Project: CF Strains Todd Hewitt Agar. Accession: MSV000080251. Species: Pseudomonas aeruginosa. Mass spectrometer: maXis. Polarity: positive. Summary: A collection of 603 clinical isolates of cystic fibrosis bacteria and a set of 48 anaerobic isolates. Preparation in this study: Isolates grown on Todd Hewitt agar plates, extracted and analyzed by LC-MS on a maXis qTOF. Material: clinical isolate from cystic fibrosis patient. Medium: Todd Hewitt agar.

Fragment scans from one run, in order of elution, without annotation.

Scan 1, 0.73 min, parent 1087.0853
strong (>30%): 922.0090
medium (5-30%): 166.0854 923.0154
weak (<5%): 120.0802 167.0845 704.2869 721.1312 789.9625 924.0258

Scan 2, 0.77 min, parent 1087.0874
strong (>30%): 922.0085
medium (5-30%): 166.0834 923.0112 924.0166
weak (<5%): 120.0802 164.0951 173.0518 882.1658 921.0459 921.8173

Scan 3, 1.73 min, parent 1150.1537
strong (>30%): 229.1528
medium (5-30%): 151.0166 226.1617 229.1871 230.1574 231.1692 263.1077 314.1107 528.1597 683.6807

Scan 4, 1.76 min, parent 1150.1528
strong (>30%): 229.1533 231.1649
medium (5-30%): 83.9606 185.1740 188.8057 224.1066 228.8122 229.1973 230.1560 969.6519

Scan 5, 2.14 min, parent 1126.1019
strong (>30%): 188.0706 205.0962 922.0159
medium (5-30%): 87.0876 134.8824 146.0599 189.0748 206.0992 446.2536 809.1367

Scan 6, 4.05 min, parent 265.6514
strong (>30%): 86.0988 127.0857 155.0804
medium (5-30%): 91.0516 128.0856 138.0782 183.1471 217.1363 229.1358 256.1436

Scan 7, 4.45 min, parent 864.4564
strong (>30%): 244.1280 360.1967 656.3265
medium (5-30%): 229.1524 245.1276 357.2302 361.1975 427.2525 461.2353 464.2570

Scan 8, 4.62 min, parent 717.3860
strong (>30%): 245.1119 508.2790 583.3210 607.3389
medium (5-30%): 246.1139 281.2184 360.1886 473.2751 480.2865 509.2803

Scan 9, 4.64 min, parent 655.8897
strong (>30%): 473.2744 474.2795
medium (5-30%): 195.1126 229.1463 230.1097 245.1143 296.1921 360.1920 376.2201 468.2718

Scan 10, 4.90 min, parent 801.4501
strong (>30%): 360.1929
medium (5-30%): 108.1244 193.0470 345.1084 361.1971 363.3466 376.2403 461.2736 519.2847 705.6975

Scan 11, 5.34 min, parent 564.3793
strong (>30%): 113.0618 140.0730 144.0835 201.0215 203.1183 307.1631 332.0356 380.0322 416.2012 564.3824

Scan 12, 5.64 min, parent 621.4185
strong (>30%): 621.4188
medium (5-30%): 131.0044 146.0960 305.1980 326.3048 329.9093 391.0042 396.8158 405.1354 438.0026

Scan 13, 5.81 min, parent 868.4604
strong (>30%): 129.1013 205.0950 333.1888 545.3480
medium (5-30%): 206.1099 334.1939 587.2468 700.3934 718.3896 787.3647

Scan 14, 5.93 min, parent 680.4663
strong (>30%): 123.0801 209.1028 330.1545 331.0184 424.9128 428.9917 488.5499 632.1951 659.0811 680.4598

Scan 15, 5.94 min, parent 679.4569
strong (>30%): 679.4571
medium (5-30%): 110.0740 131.0020 135.0094 164.9891 165.0095 199.9884 219.0114 354.9041 528.5712

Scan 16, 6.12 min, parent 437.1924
strong (>30%): 437.1919
medium (5-30%): 68.9224 131.0020 166.8660 209.1230 211.9469 240.9122 253.9474 289.0563 303.1216

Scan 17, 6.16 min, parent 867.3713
strong (>30%): 453.1660 454.1713
medium (5-30%): 455.1680 456.1698
weak (<5%): 437.1898

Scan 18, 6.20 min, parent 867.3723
strong (>30%): 453.1677
medium (5-30%): 82.9492 437.1914 454.1729 455.1662
weak (<5%): 147.1093 433.2517 452.8880 456.1702 457.1942

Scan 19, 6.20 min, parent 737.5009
strong (>30%): 437.1945 737.5010
medium (5-30%): 105.0154 119.0817 133.9720 211.1460 336.9038 438.1956 440.3854 651.0377

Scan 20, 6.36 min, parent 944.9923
strong (>30%): 115.0383 170.0784 180.0593 187.1378 188.0744 191.7894 459.4305 467.0721 780.9933 945.0012

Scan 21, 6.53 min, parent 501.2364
strong (>30%): 317.1424 335.1521 353.1599 409.1882
medium (5-30%): 242.0831 322.3737 336.1578 339.1479 354.1666 410.1924

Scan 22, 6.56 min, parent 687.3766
strong (>30%): 409.1899
medium (5-30%): 317.1449 335.1508 336.1723 353.1650 353.2284 354.1647 394.1985 410.1935 411.1922

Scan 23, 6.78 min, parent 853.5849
strong (>30%): 853.5809
medium (5-30%): 173.1225 175.1266 216.9245 218.1501 260.9163 326.7821 608.7689 807.9937 814.2331

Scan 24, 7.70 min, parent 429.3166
strong (>30%): 429.3196
medium (5-30%): 100.9925 149.0201 166.9919 209.1259 240.8751 285.1825 294.9977 295.0728 324.3266

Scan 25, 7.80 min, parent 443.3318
strong (>30%): 443.3338
medium (5-30%): 84.0809 120.0533 159.0856 215.9566 228.9928 245.0738 250.9783 345.2411 440.4311

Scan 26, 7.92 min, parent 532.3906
strong (>30%): 137.1079 264.1471 490.0010 532.3872
medium (5-30%): 101.0645 117.0899 181.0637 242.2857 260.9518 284.9106

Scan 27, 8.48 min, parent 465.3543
strong (>30%): 465.3541
medium (5-30%): 87.0449 100.0200 102.0963 137.0566 184.9523 241.1559 311.3019 313.1953 353.2320

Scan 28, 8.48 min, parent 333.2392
strong (>30%): 224.1266
medium (5-30%): 58.9373 109.0995 125.0507 150.0913 152.0763 169.0455 175.0766 194.0823 195.0888

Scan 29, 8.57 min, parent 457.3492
strong (>30%): 457.3480
medium (5-30%): 110.1010 125.1308 175.1056 243.2473 244.8715 260.1655 303.1798 377.1349 438.3350

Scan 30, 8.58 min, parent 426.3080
strong (>30%): 127.1177 129.1038 149.0249 203.1440 207.2041 264.8518 299.2549 301.1266 328.2861 357.1394
